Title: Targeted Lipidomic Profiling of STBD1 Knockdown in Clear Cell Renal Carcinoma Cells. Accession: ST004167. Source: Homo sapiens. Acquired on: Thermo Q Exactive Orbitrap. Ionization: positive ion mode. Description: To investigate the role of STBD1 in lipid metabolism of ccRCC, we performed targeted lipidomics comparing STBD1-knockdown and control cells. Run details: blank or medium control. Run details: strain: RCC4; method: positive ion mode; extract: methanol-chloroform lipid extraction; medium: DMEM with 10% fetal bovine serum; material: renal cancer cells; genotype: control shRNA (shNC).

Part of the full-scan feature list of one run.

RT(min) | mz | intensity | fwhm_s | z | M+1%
16.47 | 276.196 | 3.9e4 | 11 | - | -
16.47 | 243.123 | 3.7e4 | 8 | - | -
16.47 | 227.200 | 3.0e4 | 10 | - | -
16.47 | 555.591 | 2.9e4 | 11 | - | -
16.47 | 488.873 | 2.7e4 | 10 | - | -
16.47 | 253.180 | 2.3e4 | 10 | - | -
16.49 | 983.804 | 5.4e5 | 7 | 1 | 68
16.49 | 973.762 | 1.3e5 | 8 | - | -
16.49 | 994.879 | 1.3e5 | 8 | 1 | 85
16.49 | 1022.911 | 8.7e4 | 6 | 1 | 92
16.49 | 999.777 | 7.1e4 | 7 | - | -
16.49 | 1020.896 | 7.0e4 | 7 | - | -
16.49 | 1011.913 | 6.3e4 | 11 | - | -
16.49 | 807.763 | 4.6e4 | 8 | - | -
16.49 | 279.159 | 4.6e4 | 11 | - | -
16.49 | 554.588 | 4.4e4 | 13 | - | -
16.49 | 302.305 | 4.3e4 | 13 | - | -
16.49 | 250.178 | 3.3e4 | 7 | - | -
16.49 | 228.232 | 3.2e4 | 13 | - | -
16.49 | 318.300 | 3.0e4 | 11 | - | -
16.52 | 1004.864 | 2.1e5 | 10 | 1 | 76
16.52 | 919.773 | 1.4e5 | 5 | - | -
16.52 | 947.748 | 1.2e5 | 11 | - | -
16.52 | 680.481 | 3.5e4 | 13 | - | -
16.55 | 914.817 | 3.7e5 | 11 | 1 | 62
16.55 | 913.763 | 2.9e5 | 10 | 1 | 75
16.55 | 909.815 | 2.6e5 | 5 | - | -
16.55 | 887.747 | 2.0e5 | 10 | - | -
16.55 | 288.922 | 9.8e4 | 29 | - | -
16.55 | 420.885 | 5.9e4 | 19 | - | -
16.57 | 932.864 | 6.1e5 | 8 | - | -
16.57 | 940.833 | 2.6e5 | 11 | 1 | 65
16.57 | 502.293 | 2.0e5 | 8 | - | -
16.57 | 256.263 | 1.4e5 | 85 | - | -
16.57 | 924.752 | 1.4e5 | 10 | - | -
16.57 | 454.232 | 1.2e5 | 26 | - | -
16.57 | 1030.880 | 1.2e5 | 8 | - | -
16.57 | 265.003 | 9.5e4 | 10 | - | -
16.57 | 299.221 | 7.7e4 | 11 | - | -
16.57 | 430.914 | 7.6e4 | 16 | - | -
16.57 | 469.392 | 6.6e4 | 13 | - | -
16.57 | 211.132 | 6.1e4 | 13 | - | -
16.57 | 341.232 | 5.6e4 | 53 | - | -
16.57 | 242.120 | 5.3e4 | 23 | - | -
16.60 | 871.715 | 6.0e5 | 8 | 1 | 54
16.60 | 605.551 | 5.4e5 | 10 | 1 | 37
16.60 | 1714.513 | 4.9e5 | 6 | 1 | 102
16.60 | 906.849 | 4.3e5 | 6 | 1 | 71
16.60 | 549.488 | 4.2e5 | 6 | 1 | 31
16.60 | 415.212 | 4.1e5 | 304 | - | -
16.60 | 986.911 | 3.9e5 | 8 | 1 | 56
16.60 | 867.820 | 3.8e5 | 5 | - | -
16.60 | 1741.528 | 3.6e5 | 6 | - | -
16.60 | 251.201 | 3.1e5 | 355 | 1 | 27
16.60 | 944.866 | 3.1e5 | 8 | 1 | 64
16.60 | 313.274 | 2.9e5 | 51 | - | -
16.60 | 875.752 | 2.9e5 | 6 | - | -
16.60 | 297.243 | 2.7e5 | 307 | 1 | 21
16.60 | 391.284 | 2.7e5 | 11 | - | -
16.60 | 849.782 | 2.4e5 | 5 | - | -
16.60 | 940.719 | 2.4e5 | 6 | 1 | 93
16.60 | 939.716 | 2.2e5 | 6 | - | -
16.60 | 966.848 | 2.2e5 | 10 | 1 | 96
16.60 | 750.559 | 2.1e5 | 335 | - | -
16.60 | 905.077 | 1.9e5 | 6 | - | -
16.60 | 949.747 | 1.8e5 | 8 | - | -
16.60 | 253.216 | 1.6e5 | 10 | - | -
16.60 | 282.279 | 1.4e5 | 243 | - | -
16.60 | 255.231 | 1.3e5 | 8 | - | -
16.60 | 694.538 | 1.3e5 | 10 | - | -
16.60 | 339.289 | 1.2e5 | 6 | - | -
16.60 | 1031.885 | 1.2e5 | 10 | - | -
16.60 | 965.731 | 1.2e5 | 6 | - | -
16.60 | 394.353 | 1.1e5 | 8 | - | -
16.60 | 286.237 | 1.1e5 | 29 | - | -
16.60 | 223.169 | 1.0e5 | 16 | - | -
16.60 | 465.453 | 1.0e5 | 10 | - | -
16.60 | 576.507 | 9.0e4 | 6 | - | -
16.60 | 233.190 | 8.9e4 | 11 | - | -
16.60 | 206.190 | 8.3e4 | 8 | - | -
16.60 | 283.227 | 8.0e4 | 26 | - | -
16.60 | 265.252 | 7.7e4 | 11 | - | -
16.62 | 972.895 | 2.1e5 | 11 | 1 | 80
16.62 | 482.406 | 2.0e5 | 314 | - | -
16.62 | 575.503 | 1.4e5 | 14 | - | -
16.62 | 958.881 | 1.3e5 | 11 | - | -
16.62 | 614.484 | 1.1e5 | 246 | - | -
16.62 | 270.214 | 8.8e4 | 101 | - | -
16.62 | 237.184 | 8.6e4 | 14 | - | -
16.62 | 241.180 | 8.0e4 | 53 | - | -
16.62 | 241.216 | 7.8e4 | 34 | - | -
16.62 | 437.194 | 7.5e4 | 27 | - | -
16.62 | 313.237 | 7.3e4 | 29 | - | -
16.62 | 760.584 | 6.6e4 | 11 | - | -
16.62 | 791.809 | 6.6e4 | 14 | - | -
16.62 | 385.350 | 6.3e4 | 40 | - | -
16.62 | 644.495 | 5.6e4 | 27 | - | -
16.62 | 213.112 | 5.1e4 | 19 | - | -
16.62 | 284.295 | 4.9e4 | 29 | - | -
16.62 | 209.153 | 4.9e4 | 19 | - | -
16.62 | 753.613 | 4.7e4 | 26 | - | -
16.65 | 884.807 | 6.2e5 | 6 | 1 | 70
16.65 | 915.778 | 3.7e5 | 11 | 1 | 60
16.65 | 923.747 | 1.8e5 | 10 | - | -
16.68 | 933.789 | 6.1e5 | 10 | 1 | 75
16.68 | 352.108 | 2.7e5 | 237 | - | -
16.68 | 858.791 | 1.7e5 | 13 | - | -
16.68 | 863.747 | 1.0e5 | 13 | - | -
16.68 | 1012.925 | 7.6e4 | 6 | - | -
16.68 | 283.190 | 4.6e4 | 10 | - | -
16.68 | 971.882 | 4.6e4 | 10 | - | -
16.71 | 265.216 | 4.7e4 | 10 | - | -
16.71 | 942.797 | 4.2e4 | 6 | - | -
16.73 | 453.229 | 6.0e5 | 11 | - | -
16.73 | 839.747 | 5.5e5 | 7 | 1 | 57
16.73 | 921.788 | 4.8e5 | 7 | 1 | 67
16.73 | 591.535 | 3.6e5 | 7 | 1 | 33
16.73 | 565.520 | 3.5e5 | 7 | - | -
16.73 | 865.764 | 2.2e5 | 6 | 1 | 67
16.73 | 589.556 | 1.3e5 | 7 | - | -
16.73 | 1038.942 | 9.5e4 | 6 | - | -
16.73 | 996.894 | 8.1e4 | 7 | - | -
16.73 | 255.195 | 6.0e4 | 82 | - | -
16.73 | 377.326 | 5.1e4 | 37 | - | -
16.73 | 859.715 | 4.3e4 | 6 | - | -
16.73 | 1041.073 | 4.3e4 | 7 | - | -
16.76 | 561.524 | 3.9e5 | 6 | - | -
16.76 | 520.538 | 3.5e5 | 17 | 2 | 91
16.76 | 942.848 | 2.5e5 | 8 | 1 | 69
16.76 | 929.985 | 2.4e5 | 8 | 1 | 54
16.76 | 452.395 | 1.3e5 | 246 | - | -
16.76 | 1032.896 | 1.1e5 | 13 | 1 | 81
16.76 | 271.227 | 9.0e4 | 253 | - | -
16.76 | 471.452 | 8.0e4 | 19 | - | -
16.76 | 537.488 | 5.5e4 | 8 | - | -
16.76 | 924.838 | 5.5e4 | 6 | 1 | 81
16.76 | 229.143 | 4.9e4 | 10 | - | -
16.76 | 267.232 | 4.5e4 | 10 | - | -
16.76 | 276.196 | 4.1e4 | 8 | - | -
16.79 | 203.180 | 2.6e5 | 5 | - | -
16.79 | 219.211 | 2.5e5 | 5 | - | -
16.79 | 300.144 | 1.9e5 | 9 | - | -
16.79 | 217.195 | 1.5e5 | 9 | - | -
16.79 | 290.269 | 1.4e5 | 248 | - | -
16.79 | 205.195 | 1.2e5 | 6 | - | -
16.79 | 666.507 | 5.7e4 | 18 | - | -
16.79 | 399.347 | 3.6e4 | 10 | - | -
16.79 | 372.348 | 3.2e4 | 10 | - | -
16.81 | 663.454 | 3.9e5 | 303 | 1 | 58
16.81 | 936.840 | 3.0e5 | 13 | 1 | 87
16.81 | 886.822 | 2.4e5 | 16 | 1 | 69
16.81 | 274.274 | 2.1e5 | 150 | - | -
16.81 | 502.294 | 1.5e5 | 9 | - | -
16.81 | 968.863 | 1.5e5 | 11 | - | -
16.81 | 512.416 | 1.2e5 | 250 | - | -
16.81 | 994.880 | 8.0e4 | 11 | - | -
16.81 | 279.159 | 6.4e4 | 225 | - | -
16.81 | 217.107 | 6.3e4 | 11 | - | -
16.81 | 234.221 | 3.8e4 | 43 | - | -
16.81 | 380.337 | 3.6e4 | 21 | - | -
16.84 | 631.566 | 4.1e5 | 5 | - | -
16.84 | 395.907 | 2.7e5 | 14 | - | -
16.84 | 968.001 | 2.3e5 | 5 | - | -
16.84 | 526.432 | 2.0e5 | 235 | 1 | 32
16.84 | 480.309 | 1.9e5 | 8 | - | -
16.84 | 438.379 | 1.8e5 | 304 | 1 | 35
16.84 | 702.542 | 1.7e5 | 8 | - | -
16.84 | 424.363 | 1.3e5 | 70 | - | -
16.84 | 523.601 | 1.2e5 | 29 | - | -
16.84 | 302.305 | 1.2e5 | 13 | - | -
16.84 | 339.289 | 1.1e5 | 13 | - | -
16.84 | 540.448 | 9.8e4 | 251 | - | -
16.84 | 311.222 | 9.6e4 | 49 | - | -
16.84 | 483.409 | 8.1e4 | 246 | - | -
16.84 | 699.493 | 8.0e4 | 9 | - | -
16.84 | 239.149 | 7.9e4 | 54 | - | -
16.84 | 554.588 | 7.7e4 | 67 | - | -
16.84 | 270.243 | 6.5e4 | 18 | - | -
16.84 | 601.472 | 5.9e4 | 17 | - | -
16.84 | 432.238 | 5.8e4 | 16 | - | -
16.84 | 396.409 | 5.6e4 | 21 | - | -
16.84 | 227.127 | 5.6e4 | 21 | - | -
16.86 | 988.927 | 5.9e5 | 6 | 1 | 84
16.86 | 946.879 | 5.8e5 | 6 | - | -
16.86 | 947.884 | 5.8e5 | 6 | - | -
16.86 | 899.746 | 4.8e5 | 6 | 1 | 91
16.86 | 269.211 | 4.8e5 | 152 | - | -
16.86 | 822.791 | 4.4e5 | 6 | 1 | 51
16.86 | 925.763 | 3.8e5 | 6 | - | -
16.86 | 941.731 | 2.5e5 | 5 | - | -
16.86 | 909.863 | 2.2e5 | 11 | - | -
16.86 | 848.807 | 2.2e5 | 6 | 1 | 63
16.86 | 339.345 | 2.1e5 | 251 | - | -
16.86 | 250.988 | 2.0e5 | 16 | - | -
16.86 | 341.305 | 1.9e5 | 51 | - | -
16.86 | 295.227 | 1.8e5 | 8 | - | -
16.86 | 502.317 | 1.8e5 | 171 | - | -
16.86 | 384.347 | 1.8e5 | 37 | - | -
16.86 | 973.897 | 1.2e5 | 5 | - | -
16.86 | 267.195 | 1.1e5 | 61 | - | -
16.86 | 658.510 | 1.0e5 | 9 | - | -
16.86 | 277.216 | 1.0e5 | 14 | - | -
16.86 | 293.211 | 8.7e4 | 16 | - | -
16.86 | 536.577 | 8.4e4 | 14 | - | -
16.86 | 227.200 | 8.3e4 | 16 | - | -
16.89 | 283.175 | 1.0e5 | 8 | - | -
16.89 | 269.247 | 8.9e4 | 30 | - | -
16.89 | 298.274 | 7.9e4 | 11 | - | -
16.89 | 1000.926 | 6.8e4 | 16 | - | -
16.89 | 285.242 | 6.4e4 | 25 | - | -
16.89 | 281.248 | 6.3e4 | 128 | - | -
16.89 | 314.277 | 6.0e4 | 32 | - | -
16.89 | 245.138 | 5.7e4 | 40 | - | -
16.89 | 239.164 | 5.7e4 | 24 | - | -
16.89 | 392.288 | 5.6e4 | 24 | - | -
16.89 | 488.395 | 4.7e4 | 42 | - | -
16.89 | 318.300 | 4.7e4 | 216 | - | -
16.89 | 264.196 | 3.4e4 | 21 | - | -
16.92 | 917.794 | 3.2e5 | 8 | 1 | 65
16.92 | 961.821 | 2.8e5 | 5 | - | -
16.92 | 383.331 | 2.6e5 | 83 | 1 | 33
16.92 | 943.809 | 2.2e5 | 8 | 1 | 63
16.92 | 891.779 | 8.4e4 | 13 | - | -
16.94 | 1008.896 | 5.9e5 | 8 | 1 | 72
16.94 | 987.835 | 1.8e5 | 6 | 1 | 85
16.94 | 1013.851 | 1.3e5 | 5 | 1 | 55
16.94 | 969.823 | 2.3e4 | 8 | - | -
16.97 | 944.864 | 5.0e5 | 8 | 1 | 72
16.97 | 871.773 | 4.8e5 | 8 | 1 | 62
16.97 | 923.804 | 4.4e5 | 6 | 1 | 73
16.97 | 845.796 | 3.9e5 | 5 | 1 | 63
16.97 | 1034.910 | 1.5e5 | 8 | 1 | 91
16.97 | 591.536 | 1.4e5 | 6 | 1 | 40
16.97 | 949.821 | 1.0e5 | 6 | - | -
16.97 | 593.550 | 9.1e4 | 6 | - | -
16.97 | 565.519 | 8.0e4 | 8 | - | -
16.97 | 905.874 | 6.2e4 | 5 | - | -
16.97 | 913.764 | 6.1e4 | 6 | - | -
16.97 | 284.295 | 5.5e4 | 213 | - | -
16.97 | 285.206 | 4.5e4 | 45 | - | -
16.97 | 280.235 | 3.6e4 | 55 | - | -
16.97 | 952.870 | 3.0e4 | 6 | - | -
16.97 | 1039.866 | 2.9e4 | 8 | - | -
16.97 | 220.934 | 2.8e4 | 6 | - | -
16.97 | 311.258 | 2.4e4 | 6 | - | -
16.97 | 453.398 | 2.4e4 | 6 | - | -
17.00 | 591.572 | 5.1e5 | 7 | 1 | 35
17.00 | 888.838 | 4.1e5 | 10 | 1 | 83
17.00 | 920.901 | 3.4e5 | 7 | 1 | 77
17.00 | 852.837 | 2.4e5 | 5 | - | -
17.00 | 970.878 | 1.2e5 | 14 | 1 | 58
17.00 | 549.488 | 1.1e5 | 8 | - | -
17.00 | 283.227 | 7.5e4 | 73 | - | -
17.00 | 926.853 | 7.2e4 | 6 | 1 | 58
17.00 | 283.190 | 6.3e4 | 45 | - | -
17.00 | 665.461 | 4.9e4 | 113 | - | -
17.00 | 503.320 | 4.8e4 | 211 | - | -
17.00 | 887.748 | 4.5e4 | 6 | - | -
17.00 | 363.310 | 4.1e4 | 13 | - | -
17.00 | 328.256 | 4.0e4 | 38 | - | -
17.00 | 513.420 | 3.9e4 | 29 | - | -
17.00 | 281.211 | 3.5e4 | 64 | - | -
17.00 | 330.336 | 3.5e4 | 8 | - | -
17.00 | 541.451 | 3.4e4 | 8 | - | -
17.00 | 243.941 | 2.6e4 | 8 | - | -
17.00 | 536.165 | 2.2e4 | 18 | - | -
17.02 | 893.794 | 1.5e5 | 10 | 1 | 69
17.02 | 575.504 | 5.4e4 | 21 | - | -
17.02 | 309.206 | 2.7e4 | 8 | - | -
17.02 | 497.424 | 2.6e4 | 11 | - | -
17.02 | 752.565 | 2.4e4 | 16 | - | -
17.05 | 914.854 | 2.1e5 | 8 | 1 | 65
17.05 | 522.598 | 1.5e5 | 108 | - | -
17.05 | 791.810 | 3.7e4 | 16 | - | -
17.08 | 948.895 | 6.1e5 | 8 | 1 | 73
17.08 | 963.836 | 6.1e5 | 6 | 1 | 65
17.08 | 633.582 | 5.3e5 | 6 | - | -
17.08 | 927.778 | 3.6e5 | 5 | 1 | 75
17.08 | 1016.958 | 3.3e5 | 5 | 1 | 63
17.08 | 974.911 | 3.2e5 | 6 | - | -
17.08 | 876.838 | 2.9e5 | 8 | 1 | 64
17.08 | 1002.942 | 2.8e5 | 6 | 1 | 64
17.08 | 631.566 | 1.7e5 | 5 | 1 | 39
17.08 | 416.215 | 1.2e5 | 245 | - | -
17.08 | 971.840 | 1.1e5 | 6 | 1 | 66
17.08 | 480.309 | 9.3e4 | 6 | - | -
17.08 | 919.808 | 9.3e4 | 8 | - | -
17.08 | 1043.976 | 7.8e4 | 6 | - | -
17.08 | 603.571 | 7.5e4 | 6 | - | -
17.08 | 730.575 | 7.5e4 | 8 | - | -
17.08 | 237.221 | 6.1e4 | 213 | - | -
17.08 | 600.469 | 5.8e4 | 218 | - | -
17.08 | 265.216 | 5.7e4 | 223 | - | -
17.08 | 313.237 | 4.7e4 | 213 | - | -
17.08 | 229.143 | 4.4e4 | 58 | - | -
17.08 | 731.714 | 4.3e4 | 24 | - | -
17.08 | 252.204 | 4.3e4 | 86 | - | -
17.08 | 1040.069 | 4.2e4 | 11 | - | -
17.08 | 242.120 | 4.2e4 | 35 | - | -
17.08 | 295.956 | 4.0e4 | 13 | - | -
17.08 | 430.914 | 3.7e4 | 26 | - | -
17.08 | 267.232 | 3.5e4 | 117 | - | -
17.08 | 477.380 | 2.9e4 | 14 | - | -
17.08 | 207.174 | 2.7e4 | 24 | - | -
17.08 | 659.514 | 2.7e4 | 53 | - | -
17.10 | 976.926 | 5.5e5 | 8 | 1 | 66
17.10 | 551.540 | 4.8e5 | 6 | 1 | 33
17.10 | 577.555 | 4.5e5 | 6 | 1 | 41
17.10 | 936.896 | 4.4e5 | 8 | 1 | 54
17.10 | 824.807 | 3.3e5 | 6 | 1 | 72
17.10 | 855.777 | 3.2e5 | 6 | 1 | 68
17.10 | 966.884 | 3.0e5 | 8 | 1 | 79
17.10 | 962.911 | 2.9e5 | 8 | 1 | 59
17.10 | 945.824 | 2.0e5 | 8 | 1 | 87
17.10 | 989.851 | 1.8e5 | 11 | 1 | 63
17.10 | 829.762 | 1.5e5 | 6 | 1 | 76
17.10 | 468.390 | 1.2e5 | 248 | - | -
17.10 | 283.263 | 8.1e4 | 190 | - | -
17.10 | 552.608 | 6.8e4 | 6 | - | -
17.10 | 407.333 | 6.2e4 | 35 | - | -
17.10 | 352.897 | 5.8e4 | 43 | - | -
17.10 | 275.277 | 5.3e4 | 32 | - | -
17.10 | 760.585 | 5.3e4 | 69 | - | -
17.10 | 263.237 | 4.8e4 | 78 | - | -
17.10 | 628.500 | 4.6e4 | 213 | - | -
17.10 | 512.504 | 4.5e4 | 26 | - | -
17.10 | 408.369 | 4.3e4 | 93 | - | -
17.10 | 517.336 | 4.2e4 | 137 | - | -
17.10 | 211.169 | 4.0e4 | 19 | - | -
17.10 | 610.184 | 3.9e4 | 21 | - | -
17.10 | 344.228 | 3.9e4 | 19 | - | -
17.10 | 265.003 | 3.7e4 | 37 | - | -
17.10 | 270.315 | 3.6e4 | 24 | - | -
17.10 | 280.264 | 3.6e4 | 208 | - | -
17.10 | 262.253 | 3.5e4 | 48 | - | -
17.10 | 307.190 | 3.3e4 | 46 | - | -
17.10 | 261.221 | 3.0e4 | 34 | - | -
17.10 | 233.154 | 2.8e4 | 64 | - | -
17.10 | 225.185 | 2.7e4 | 73 | - | -
17.13 | 1010.910 | 2.6e5 | 11 | 1 | 84
17.13 | 859.932 | 1.5e5 | 8 | 1 | 65
17.13 | 902.854 | 5.7e4 | 8 | - | -
17.13 | 1015.866 | 5.5e4 | 10 | - | -
17.13 | 310.236 | 3.9e4 | 22 | - | -
17.13 | 474.285 | 3.7e4 | 27 | - | -
17.13 | 243.123 | 3.2e4 | 69 | - | -
17.13 | 328.321 | 2.9e4 | 29 | - | -
17.13 | 206.190 | 2.8e4 | 13 | - | -
17.16 | 489.945 | 2.6e4 | 18 | - | -
17.18 | 972.896 | 4.1e5 | 6 | 1 | 65
17.18 | 1036.927 | 2.5e5 | 10 | 1 | 73
17.18 | 925.820 | 2.3e5 | 6 | 1 | 84
17.18 | 951.836 | 2.0e5 | 6 | 1 | 82
17.18 | 1062.943 | 1.5e5 | 6 | 1 | 78
17.18 | 987.043 | 9.8e4 | 25 | 1 | 76
17.18 | 718.738 | 6.8e4 | 53 | - | -
17.18 | 1041.882 | 6.4e4 | 6 | - | -
17.18 | 695.542 | 3.6e4 | 18 | - | -
17.21 | 895.809 | 6.1e5 | 6 | 1 | 61
17.21 | 494.025 | 5.7e5 | 37 | 2 | 73
17.21 | 948.932 | 3.9e5 | 5 | - | -
17.21 | 906.886 | 3.4e5 | 5 | 1 | 69
17.21 | 617.587 | 3.1e5 | 6 | 1 | 49
17.21 | 916.869 | 2.1e5 | 8 | 1 | 69
17.21 | 873.828 | 1.4e5 | 6 | - | -
17.21 | 619.601 | 1.0e5 | 6 | - | -
17.21 | 921.824 | 5.9e4 | 6 | - | -
17.21 | 362.926 | 5.2e4 | 27 | - | -
17.21 | 571.462 | 5.0e4 | 219 | - | -
17.21 | 249.185 | 4.2e4 | 22 | - | -
17.21 | 221.154 | 3.4e4 | 34 | - | -
17.21 | 233.190 | 3.2e4 | 208 | - | -
17.21 | 391.342 | 3.0e4 | 35 | - | -
17.21 | 327.217 | 2.7e4 | 40 | - | -
17.21 | 271.190 | 2.7e4 | 58 | - | -
17.21 | 269.175 | 2.4e4 | 79 | - | -
17.21 | 255.159 | 2.3e4 | 198 | - | -
17.24 | 685.551 | 3.6e4 | 71 | - | -
17.24 | 344.316 | 3.5e4 | 117 | - | -
17.24 | 283.282 | 3.3e4 | 22 | - | -
17.24 | 215.128 | 3.3e4 | 187 | - | -
17.24 | 281.138 | 2.8e4 | 30 | - | -
17.24 | 251.164 | 2.8e4 | 14 | - | -
17.26 | 1071.005 | 1.2e5 | 6 | - | -
17.26 | 1056.989 | 8.7e4 | 8 | - | -
17.26 | 943.890 | 7.1e4 | 8 | - | -
17.26 | 265.180 | 3.3e4 | 219 | - | -
17.29 | 991.867 | 5.1e5 | 6 | 1 | 69
17.29 | 1012.927 | 4.6e5 | 6 | 1 | 73
17.29 | 1018.973 | 3.3e5 | 10 | 1 | 68
17.29 | 1044.990 | 2.9e5 | 6 | 1 | 65
17.29 | 661.613 | 2.6e5 | 8 | - | -
17.29 | 1004.957 | 2.4e5 | 6 | 1 | 59
17.29 | 968.902 | 1.7e5 | 6 | 1 | 74
17.29 | 1030.974 | 1.7e5 | 6 | 1 | 97
17.29 | 1002.940 | 1.6e5 | 10 | 1 | 63
17.29 | 990.940 | 1.3e5 | 6 | - | -
17.29 | 633.582 | 1.2e5 | 10 | - | -
17.29 | 1017.883 | 9.1e4 | 8 | 1 | 66
17.29 | 904.871 | 9.0e4 | 8 | - | -
